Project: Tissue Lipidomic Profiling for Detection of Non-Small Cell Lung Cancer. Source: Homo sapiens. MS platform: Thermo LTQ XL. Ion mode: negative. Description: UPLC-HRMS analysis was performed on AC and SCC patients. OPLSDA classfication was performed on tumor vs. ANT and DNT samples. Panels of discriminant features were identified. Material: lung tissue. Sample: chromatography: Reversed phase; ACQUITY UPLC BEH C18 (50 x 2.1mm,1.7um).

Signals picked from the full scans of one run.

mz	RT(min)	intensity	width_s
142.0494	5.64	4.5e4	12
125.0228	5.64	3.9e4	19
157.0139	5.64	3.4e4	6
107.0234	5.64	3.3e4	7
201.1119	5.66	4.6e4	16
1068.6661	5.67	3.2e5	19
544.4485	5.67	2.1e5	10
508.4723	5.67	6.9e4	6
622.4653	5.69	6.3e5	6
810.5640	5.69	2.3e5	21
756.5160	5.69	7.7e4	28
169.9981	5.69	7.3e4	13
747.4469	5.69	7.0e4	12
773.6075	5.71	4.7e5	13
766.5012	5.71	2.3e5	9
146.0231	5.71	1.2e5	10
831.5362	5.71	6.8e4	9
815.5541	5.73	4.5e5	17
779.5313	5.73	1.1e5	7
690.5061	5.75	2.4e5	11
791.5905	5.75	2.1e5	15
187.1432	5.75	1.2e5	16
843.5380	5.77	4.2e5	10
782.5323	5.77	4.0e5	22
737.5359	5.77	3.2e5	13
774.6100	5.77	2.4e5	13
186.8924	5.77	2.2e5	16
774.5957	5.77	1.8e5	6
767.5065	5.77	1.1e5	14
281.2478	5.77	1.0e5	28
714.4969	5.77	6.3e4	14
707.4846	5.79	3.7e5	8
806.5318	5.79	1.9e5	23
535.4910	5.81	1.1e5	9
814.5225	5.81	8.9e4	8
736.4910	5.83	4.3e5	16
864.5382	5.83	2.8e5	14
193.3845	5.83	2.1e5	20
679.5642	5.83	2.1e5	13
751.5742	5.83	2.0e5	19
